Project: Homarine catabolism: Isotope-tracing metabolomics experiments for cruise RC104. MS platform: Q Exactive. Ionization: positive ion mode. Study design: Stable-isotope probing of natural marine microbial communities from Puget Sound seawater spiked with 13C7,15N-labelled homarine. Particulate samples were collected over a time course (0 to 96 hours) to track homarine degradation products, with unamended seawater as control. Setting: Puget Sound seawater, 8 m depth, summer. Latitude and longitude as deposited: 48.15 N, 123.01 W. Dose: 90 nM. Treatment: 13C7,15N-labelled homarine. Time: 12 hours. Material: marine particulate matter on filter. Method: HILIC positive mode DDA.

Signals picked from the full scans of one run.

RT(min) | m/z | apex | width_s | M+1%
0.13 | 195.1229 | 9.0e3 | 18 | -
0.63 | 195.1229 | 9.5e3 | 24 | -
0.65 | 247.8846 | 9.9e3 | 79 | -
0.83 | 112.0621 | 1.3e4 | 32 | -
0.88 | 195.1226 | 7.0e3 | 15 | -
0.93 | 159.0304 | 7.0e3 | 19 | -
0.95 | 96.0449 | 9.1e3 | 30 | -
1.10 | 195.1224 | 7.0e3 | 13 | -
1.20 | 213.0946 | 7.6e3 | 13 | -
1.22 | 640.3178 | 1.9e4 | 19 | -
1.25 | 622.3070 | 7.3e3 | 15 | -
1.27 | 580.3362 | 2.3e4 | 18 | 26
1.27 | 596.3281 | 1.2e4 | 22 | -
1.27 | 293.1908 | 8.8e3 | 16 | -
1.27 | 798.4119 | 6.9e3 | 7 | -
1.30 | 638.3783 | 9.8e3 | 13 | -
1.30 | 641.3208 | 6.7e3 | 13 | -
1.32 | 522.2945 | 3.5e4 | 21 | 30
1.32 | 524.2705 | 2.2e4 | 43 | 29
1.32 | 500.3794 | 1.6e4 | 25 | -
1.32 | 462.2367 | 9.8e3 | 12 | -
1.32 | 440.3219 | 9.5e3 | 14 | -
1.35 | 442.3375 | 4.2e4 | 27 | 19
1.35 | 684.3440 | 1.1e4 | 27 | -
1.35 | 520.2787 | 7.4e3 | 8 | -
1.37 | 450.2334 | 5.5e4 | 36 | 23
1.37 | 464.2526 | 4.7e4 | 15 | 20
1.37 | 473.2648 | 2.7e4 | 28 | -
1.37 | 390.3001 | 1.8e4 | 13 | -
1.37 | 492.2835 | 9.4e3 | 15 | -
1.40 | 243.1829 | 3.4e4 | 34 | -
1.40 | 464.2128 | 1.2e4 | 30 | -
1.40 | 404.1949 | 1.1e4 | 9 | -
1.40 | 281.1384 | 8.0e3 | 12 | -
1.40 | 412.3267 | 7.7e3 | 12 | -
1.42 | 515.2895 | 5.3e4 | 31 | -
1.42 | 362.2688 | 3.0e4 | 28 | -
1.42 | 346.2739 | 9.2e3 | 12 | -
1.45 | 406.2106 | 4.0e4 | 15 | -
1.45 | 343.2265 | 1.5e4 | 18 | -
1.45 | 409.2262 | 1.4e4 | 30 | -
1.45 | 382.2797 | 1.4e4 | 22 | -
1.45 | 352.2692 | 8.7e3 | 9 | -
1.47 | 354.2849 | 4.3e4 | 16 | -
1.47 | 586.3072 | 3.0e4 | 31 | -
1.47 | 479.2998 | 2.6e4 | 15 | -
1.47 | 434.2422 | 2.5e4 | 19 | -
1.47 | 331.2089 | 1.6e4 | 19 | -
1.47 | 327.2315 | 1.4e4 | 16 | -
1.47 | 456.2237 | 1.3e4 | 21 | -
1.47 | 243.6846 | 1.2e4 | 21 | -
1.50 | 338.2688 | 6.6e4 | 19 | 22
1.50 | 334.2376 | 4.2e4 | 18 | 23
1.50 | 352.1965 | 3.6e4 | 28 | -
1.50 | 277.2161 | 3.4e4 | 21 | -
1.50 | 321.2424 | 3.1e4 | 28 | -
1.50 | 318.2426 | 2.9e4 | 15 | -
1.50 | 223.2056 | 2.4e4 | 16 | -
1.50 | 341.2107 | 2.2e4 | 22 | -
1.50 | 478.2648 | 1.8e4 | 39 | -
1.50 | 290.2113 | 1.2e4 | 12 | -
1.50 | 363.2722 | 1.2e4 | 15 | -
1.50 | 213.1638 | 9.0e3 | 6 | -
1.52 | 348.2016 | 6.4e4 | 25 | -
1.52 | 324.2380 | 4.2e4 | 28 | -
1.52 | 325.2158 | 2.4e4 | 18 | -
1.52 | 255.1742 | 1.8e4 | 19 | -
1.52 | 404.2795 | 1.7e4 | 25 | -
1.52 | 335.2216 | 1.6e4 | 33 | -
1.52 | 348.2167 | 1.5e4 | 26 | -
1.52 | 249.2060 | 1.4e4 | 21 | -
1.52 | 470.2598 | 1.3e4 | 18 | -
1.52 | 358.2951 | 1.2e4 | 18 | -
1.52 | 288.2533 | 1.2e4 | 11 | -
1.52 | 177.0910 | 1.1e4 | 16 | -
1.52 | 348.1687 | 1.1e4 | 6 | -
1.52 | 215.1431 | 1.0e4 | 12 | -
1.52 | 360.2533 | 9.8e3 | 16 | -
1.52 | 350.1960 | 8.2e3 | 11 | -
1.55 | 324.2168 | 6.2e4 | 30 | -
1.55 | 308.2219 | 5.7e4 | 16 | -
1.55 | 357.2034 | 4.7e4 | 19 | -
1.55 | 265.1798 | 4.4e4 | 22 | -
1.55 | 331.1905 | 3.8e4 | 31 | -
1.55 | 155.1067 | 3.8e4 | 43 | -
1.55 | 421.2578 | 3.8e4 | 13 | -
1.55 | 267.1954 | 3.7e4 | 26 | -
1.55 | 249.1848 | 3.7e4 | 22 | -
1.55 | 105.0703 | 3.5e4 | 35 | -
1.55 | 251.2005 | 3.4e4 | 26 | -
1.55 | 296.2431 | 3.4e4 | 15 | -
1.55 | 117.0701 | 3.3e4 | 25 | -
1.55 | 307.2266 | 3.1e4 | 25 | -
1.55 | 133.1013 | 2.4e4 | 30 | -
1.55 | 259.1692 | 2.3e4 | 31 | -
1.55 | 408.2383 | 2.1e4 | 29 | -
1.55 | 367.2689 | 2.1e4 | 27 | -
1.55 | 277.1798 | 2.1e4 | 24 | -
1.55 | 316.2845 | 2.0e4 | 21 | -
1.55 | 297.1849 | 1.9e4 | 21 | -
1.55 | 420.2743 | 1.8e4 | 16 | -
1.55 | 159.1168 | 1.7e4 | 25 | -
1.55 | 382.2949 | 1.7e4 | 24 | -
1.55 | 384.3105 | 1.6e4 | 24 | -
1.55 | 173.1325 | 1.3e4 | 24 | -
1.55 | 292.2270 | 1.3e4 | 15 | -
1.55 | 161.1325 | 1.2e4 | 25 | -
1.55 | 294.2063 | 1.2e4 | 12 | -
1.55 | 128.0622 | 1.1e4 | 18 | -
1.55 | 183.1169 | 8.5e3 | 11 | -
1.55 | 359.2214 | 8.0e3 | 15 | -
1.57 | 326.2536 | 6.1e4 | 26 | 19
1.57 | 339.2529 | 5.3e4 | 23 | 24
1.57 | 119.0858 | 4.0e4 | 37 | -
1.57 | 310.2375 | 4.0e4 | 21 | 25
1.57 | 356.2794 | 3.6e4 | 25 | -
1.57 | 131.0856 | 3.5e4 | 30 | -
1.57 | 422.2900 | 2.7e4 | 26 | -
1.57 | 392.2430 | 2.7e4 | 31 | -
1.57 | 312.2532 | 2.5e4 | 25 | -
1.57 | 263.1489 | 2.5e4 | 19 | -
1.57 | 121.1014 | 2.0e4 | 42 | -
1.57 | 145.1012 | 2.0e4 | 27 | -
1.57 | 175.1118 | 1.9e4 | 26 | -
1.57 | 337.2372 | 1.8e4 | 28 | -
1.57 | 266.1961 | 1.6e4 | 22 | -
1.57 | 157.1012 | 1.4e4 | 24 | -
1.57 | 147.1168 | 1.4e4 | 39 | -
1.57 | 115.0545 | 1.4e4 | 16 | -
1.57 | 329.1736 | 1.3e4 | 29 | -
1.57 | 281.1899 | 1.3e4 | 16 | -
1.57 | 398.1816 | 1.3e4 | 7 | -
1.57 | 268.2117 | 1.2e4 | 9 | -
1.57 | 366.2639 | 1.2e4 | 19 | -
1.57 | 283.2056 | 1.0e4 | 15 | -
1.60 | 91.0548 | 6.8e4 | 39 | -
1.60 | 251.1853 | 6.7e4 | 24 | -
1.60 | 370.2952 | 5.2e4 | 32 | -
1.60 | 307.1904 | 2.9e4 | 22 | -
1.60 | 193.1224 | 1.5e4 | 34 | -
1.60 | 382.2587 | 1.5e4 | 28 | -
1.60 | 332.2794 | 1.3e4 | 36 | -
1.60 | 189.1274 | 1.2e4 | 10 | -
1.60 | 516.2912 | 1.1e4 | 25 | -
1.60 | 338.2324 | 1.1e4 | 20 | -
1.60 | 229.1588 | 1.1e4 | 16 | -
1.60 | 141.0699 | 9.6e3 | 15 | -
1.62 | 293.2110 | 4.0e4 | 31 | -
1.62 | 155.0703 | 3.2e4 | 24 | -
1.62 | 229.1071 | 3.1e4 | 24 | -
1.62 | 354.2121 | 2.6e4 | 30 | -
1.62 | 358.2586 | 2.5e4 | 16 | -
1.62 | 111.0444 | 2.0e4 | 24 | -
1.62 | 433.2069 | 1.9e4 | 21 | -
1.62 | 308.2066 | 1.8e4 | 30 | -
1.62 | 373.1985 | 1.7e4 | 26 | -
1.62 | 476.2888 | 1.6e4 | 29 | -
1.62 | 347.1852 | 1.6e4 | 37 | -
1.62 | 358.2070 | 1.2e4 | 15 | -
1.62 | 452.2641 | 1.1e4 | 19 | -
1.62 | 390.2274 | 1.1e4 | 13 | -
1.62 | 187.1118 | 9.8e3 | 18 | -
1.64 | 340.1965 | 6.8e4 | 22 | 15
1.64 | 262.1649 | 6.2e4 | 24 | -
1.64 | 368.2279 | 6.2e4 | 17 | 22
1.64 | 328.2481 | 4.9e4 | 22 | -
1.64 | 388.2362 | 3.9e4 | 21 | -
1.64 | 350.2324 | 3.8e4 | 27 | -
1.64 | 452.2491 | 3.6e4 | 34 | -
1.64 | 473.1996 | 3.5e4 | 20 | -
1.64 | 271.1692 | 3.1e4 | 26 | -
1.64 | 305.1748 | 2.9e4 | 25 | -
1.64 | 302.2324 | 2.9e4 | 18 | -
1.64 | 310.1859 | 2.9e4 | 20 | -
1.64 | 287.1644 | 2.6e4 | 26 | -
1.64 | 432.2624 | 2.6e4 | 25 | -
1.64 | 344.2104 | 2.6e4 | 19 | -
1.64 | 129.0700 | 2.1e4 | 28 | -
1.64 | 231.1379 | 2.0e4 | 31 | -
1.64 | 552.3017 | 2.0e4 | 26 | -
1.64 | 205.1224 | 2.0e4 | 30 | -
1.64 | 211.0966 | 1.9e4 | 24 | -
1.64 | 366.1759 | 1.9e4 | 16 | -
1.64 | 304.1754 | 1.6e4 | 64 | -
1.64 | 340.2482 | 1.4e4 | 21 | -
1.64 | 378.2122 | 1.3e4 | 13 | -
1.64 | 139.0754 | 1.2e4 | 18 | -
1.64 | 304.2482 | 1.1e4 | 39 | -
1.64 | 317.1747 | 1.1e4 | 25 | -
1.64 | 275.1641 | 9.6e3 | 20 | -
1.67 | 324.2016 | 6.8e4 | 24 | -
1.67 | 298.2013 | 4.6e4 | 20 | -
1.67 | 330.2638 | 4.5e4 | 22 | -
1.67 | 296.1703 | 4.2e4 | 25 | -
1.67 | 366.2274 | 3.4e4 | 33 | -
1.67 | 376.2482 | 3.3e4 | 31 | -
1.67 | 340.2117 | 3.2e4 | 25 | -
1.67 | 358.2434 | 3.2e4 | 22 | -
1.67 | 300.2168 | 3.0e4 | 22 | -
1.67 | 424.2178 | 2.7e4 | 20 | -
1.67 | 451.2175 | 2.7e4 | 16 | -
1.67 | 426.2485 | 2.1e4 | 55 | -
1.67 | 338.2171 | 2.1e4 | 33 | -
1.67 | 113.0600 | 2.0e4 | 30 | -
1.67 | 396.2229 | 1.9e4 | 30 | -
1.67 | 436.2179 | 1.9e4 | 58 | -
1.67 | 254.1597 | 1.9e4 | 20 | -
1.67 | 135.0805 | 1.8e4 | 44 | -
1.67 | 416.2493 | 1.7e4 | 22 | -
1.67 | 143.0856 | 1.7e4 | 30 | -
1.67 | 223.1329 | 1.6e4 | 32 | -
1.67 | 219.1380 | 1.6e4 | 28 | -
1.67 | 371.2984 | 1.6e4 | 25 | -
1.67 | 209.1537 | 1.4e4 | 31 | -
1.67 | 380.2431 | 1.4e4 | 39 | -
1.67 | 179.1067 | 1.3e4 | 37 | -
1.67 | 312.1805 | 1.3e4 | 22 | -
1.67 | 436.2693 | 1.2e4 | 26 | -
1.67 | 398.2385 | 1.2e4 | 21 | -
1.67 | 424.3056 | 1.2e4 | 12 | -
1.67 | 364.2481 | 1.1e4 | 19 | -
1.67 | 251.1642 | 9.6e3 | 19 | -
1.67 | 221.1536 | 9.6e3 | 15 | -
1.69 | 314.2172 | 6.7e4 | 19 | -
1.69 | 253.1645 | 5.0e4 | 21 | -
1.69 | 245.1536 | 3.3e4 | 25 | -
1.69 | 382.2223 | 2.3e4 | 34 | -
1.69 | 309.2060 | 2.0e4 | 28 | -
1.69 | 438.2851 | 1.9e4 | 28 | -
1.69 | 109.0651 | 1.8e4 | 46 | -
1.69 | 207.1380 | 1.5e4 | 34 | -
1.69 | 217.1222 | 1.5e4 | 27 | -
1.69 | 354.2274 | 1.3e4 | 53 | -
1.69 | 468.2119 | 1.3e4 | 10 | -
1.69 | 346.2588 | 1.2e4 | 46 | -
1.69 | 356.2431 | 1.2e4 | 33 | -
1.69 | 362.2323 | 1.1e4 | 34 | -
1.69 | 385.2414 | 1.1e4 | 15 | -
1.72 | 412.2693 | 4.8e4 | 37 | 24
1.72 | 261.1333 | 4.7e4 | 18 | -
1.72 | 460.2758 | 4.1e4 | 19 | -
1.72 | 370.2072 | 4.0e4 | 22 | -
1.72 | 410.2537 | 3.7e4 | 34 | -
1.72 | 280.1754 | 2.5e4 | 33 | -
1.72 | 265.1465 | 1.8e4 | 12 | -
1.72 | 233.1537 | 1.5e4 | 34 | -
1.72 | 382.2071 | 1.3e4 | 26 | -
1.72 | 201.1275 | 1.2e4 | 19 | -
1.72 | 315.1589 | 1.1e4 | 24 | -
1.72 | 424.2327 | 1.1e4 | 15 | -
1.72 | 506.2600 | 1.1e4 | 15 | -
1.72 | 380.1915 | 1.1e4 | 6 | -
1.74 | 226.1648 | 5.0e4 | 16 | -
1.74 | 372.2228 | 3.4e4 | 18 | -
1.74 | 249.1484 | 2.3e4 | 28 | -
1.74 | 349.2005 | 2.3e4 | 37 | -
1.74 | 298.1858 | 2.1e4 | 19 | -
1.74 | 290.1598 | 2.0e4 | 25 | -
1.74 | 326.1961 | 1.7e4 | 35 | -
1.74 | 191.1067 | 1.6e4 | 39 | -
1.74 | 209.1172 | 1.5e4 | 28 | -
1.74 | 380.2066 | 1.4e4 | 34 | -
1.74 | 378.2274 | 1.4e4 | 31 | -
1.74 | 398.2538 | 1.3e4 | 32 | -
1.74 | 356.1913 | 1.3e4 | 16 | -
1.74 | 478.2284 | 1.2e4 | 12 | -
1.74 | 284.1855 | 1.1e4 | 25 | -
1.74 | 174.0842 | 1.1e4 | 12 | -
1.74 | 151.1118 | 9.9e3 | 7 | -
1.76 | 196.1697 | 5.0e4 | 30 | -
1.76 | 99.0921 | 4.5e4 | 27 | -
1.76 | 384.2380 | 4.3e4 | 34 | -
1.76 | 279.1590 | 3.3e4 | 37 | -
1.76 | 303.1438 | 3.3e4 | 31 | -
1.76 | 330.2274 | 2.2e4 | 18 | -
1.76 | 312.2169 | 2.0e4 | 31 | -
1.76 | 83.0561 | 1.9e4 | 52 | -
1.76 | 371.1828 | 1.8e4 | 24 | -
1.76 | 149.0962 | 1.8e4 | 61 | -
1.76 | 177.1274 | 1.7e4 | 37 | -
1.76 | 183.1017 | 1.7e4 | 40 | -
1.76 | 281.1747 | 1.5e4 | 22 | -
1.76 | 238.2013 | 1.4e4 | 19 | -
1.76 | 309.1735 | 1.4e4 | 18 | -
1.76 | 153.0911 | 1.4e4 | 61 | -
1.76 | 163.1118 | 1.4e4 | 40 | -
1.76 | 115.0756 | 1.4e4 | 38 | -
1.76 | 288.2168 | 1.3e4 | 16 | -
1.76 | 346.2223 | 1.2e4 | 44 | -
1.76 | 318.2274 | 1.0e4 | 19 | -
1.79 | 328.1965 | 6.7e4 | 18 | 18
1.79 | 83.0658 | 1.9e4 | 55 | -
1.79 | 364.2115 | 1.8e4 | 35 | -
1.79 | 137.0961 | 1.3e4 | 58 | -
1.79 | 135.1169 | 1.2e4 | 26 | -
1.79 | 163.0754 | 1.2e4 | 55 | -
1.79 | 389.1934 | 1.2e4 | 16 | -
1.79 | 343.1363 | 1.2e4 | 9 | -
1.79 | 200.1646 | 1.1e4 | 19 | -
1.79 | 418.2466 | 1.0e4 | 12 | -
1.79 | 281.1383 | 8.9e3 | 13 | -
1.81 | 321.1543 | 6.3e4 | 15 | -
1.81 | 193.1435 | 5.1e4 | 21 | -
1.81 | 210.1700 | 3.9e4 | 16 | -
1.81 | 195.1241 | 2.8e4 | 12 | -
1.81 | 314.1960 | 2.3e4 | 27 | -
1.81 | 197.1173 | 2.0e4 | 29 | -
1.81 | 246.2428 | 1.8e4 | 33 | -
1.81 | 336.2016 | 1.6e4 | 12 | -
1.81 | 147.0805 | 1.6e4 | 37 | -
1.81 | 267.1590 | 1.6e4 | 28 | -
1.81 | 261.1485 | 1.5e4 | 31 | -
1.81 | 398.2173 | 1.4e4 | 44 | -
1.81 | 356.2066 | 1.4e4 | 54 | -
1.81 | 211.1330 | 1.3e4 | 27 | -
1.81 | 193.1337 | 1.3e4 | 12 | -
1.81 | 107.0495 | 1.1e4 | 20 | -
1.81 | 274.2012 | 1.1e4 | 25 | -
1.81 | 213.1122 | 1.0e4 | 25 | -
1.81 | 140.1070 | 1.0e4 | 35 | -
1.81 | 354.1911 | 1.0e4 | 12 | -
1.84 | 398.2901 | 6.2e4 | 25 | -
1.84 | 308.1703 | 5.7e4 | 16 | -
1.84 | 312.2016 | 3.1e4 | 12 | -
1.84 | 165.1122 | 2.6e4 | 19 | -
1.84 | 182.1388 | 1.9e4 | 25 | -
1.84 | 291.1436 | 1.6e4 | 21 | -
1.84 | 169.1223 | 1.6e4 | 24 | -
1.84 | 136.0870 | 1.4e4 | 21 | -
1.84 | 181.1223 | 1.3e4 | 53 | -
1.84 | 321.2059 | 1.2e4 | 24 | -
1.84 | 494.2598 | 1.1e4 | 18 | -
1.84 | 194.1541 | 1.0e4 | 30 | -
1.84 | 239.1278 | 1.0e4 | 16 | -
1.84 | 310.2012 | 8.9e3 | 16 | -
1.84 | 454.2801 | 8.9e3 | 12 | -
1.86 | 117.0549 | 5.8e4 | 21 | -
1.86 | 215.1754 | 3.3e4 | 25 | -
1.86 | 388.2540 | 2.6e4 | 22 | -
1.86 | 394.2070 | 2.1e4 | 30 | -
1.86 | 123.0806 | 2.0e4 | 43 | -
1.86 | 327.2013 | 1.4e4 | 15 | -
1.86 | 221.1698 | 1.4e4 | 27 | -
1.86 | 374.2205 | 1.3e4 | 18 | -
1.86 | 420.2227 | 1.2e4 | 45 | -
1.86 | 436.2541 | 1.2e4 | 10 | -
1.86 | 121.0650 | 1.1e4 | 26 | -
1.86 | 148.9934 | 1.1e4 | 34 | -
1.86 | 534.2911 | 1.1e4 | 21 | -
1.86 | 247.1329 | 9.7e3 | 21 | -
1.86 | 480.2443 | 9.2e3 | 9 | -
1.89 | 218.2115 | 4.8e4 | 30 | -
1.89 | 342.2274 | 4.6e4 | 37 | -
1.89 | 95.0860 | 3.5e4 | 63 | -
1.89 | 184.1697 | 3.3e4 | 34 | -
1.89 | 422.2384 | 3.2e4 | 18 | -
1.89 | 217.1910 | 2.6e4 | 40 | -
1.89 | 532.2968 | 1.9e4 | 18 | -
1.89 | 375.2143 | 1.9e4 | 25 | -
1.89 | 295.1566 | 1.8e4 | 28 | -
1.89 | 328.2594 | 1.6e4 | 21 | -
1.89 | 116.1073 | 1.0e4 | 33 | -
1.89 | 350.1962 | 1.0e4 | 14 | -
1.89 | 248.1492 | 9.8e3 | 15 | -
1.91 | 169.1336 | 2.4e4 | 22 | -
1.91 | 294.1547 | 2.2e4 | 14 | -
1.91 | 326.1809 | 2.2e4 | 22 | -
1.91 | 482.2598 | 1.8e4 | 19 | -
1.91 | 328.2116 | 1.6e4 | 41 | -
1.91 | 418.2071 | 1.1e4 | 19 | -
1.91 | 454.2282 | 1.1e4 | 18 | -
1.91 | 244.1544 | 1.1e4 | 10 | -
1.91 | 229.1911 | 1.0e4 | 33 | -
1.91 | 177.0911 | 8.8e3 | 6 | -
1.91 | 227.1278 | 8.1e3 | 16 | -
1.94 | 283.1751 | 4.3e4 | 19 | -
1.94 | 272.1856 | 1.6e4 | 29 | -
1.94 | 171.1380 | 1.6e4 | 25 | -
1.94 | 223.1177 | 1.4e4 | 21 | -
1.94 | 240.1443 | 1.3e4 | 12 | -
1.94 | 123.1170 | 1.0e4 | 28 | -
1.94 | 101.0601 | 8.4e3 | 9 | -
1.97 | 152.1070 | 2.5e4 | 27 | -
1.97 | 276.1807 | 1.9e4 | 28 | -
1.97 | 399.2935 | 1.4e4 | 25 | -
1.97 | 143.1067 | 1.4e4 | 28 | -
1.97 | 173.1366 | 1.3e4 | 30 | -
1.99 | 109.1015 | 5.5e4 | 37 | -
1.99 | 167.1067 | 5.4e4 | 22 | -
1.99 | 124.1123 | 3.0e4 | 22 | -
1.99 | 279.1703 | 2.3e4 | 24 | -
1.99 | 107.0859 | 2.0e4 | 59 | -
1.99 | 251.1309 | 1.8e4 | 15 | -
1.99 | 348.1651 | 1.7e4 | 19 | -
1.99 | 276.0665 | 1.5e4 | 22 | -
1.99 | 298.1648 | 1.1e4 | 21 | -
1.99 | 85.0654 | 9.2e3 | 15 | -
2.01 | 174.1489 | 1.9e4 | 24 | -
2.01 | 260.1856 | 1.7e4 | 36 | -
2.01 | 280.1390 | 1.2e4 | 17 | -
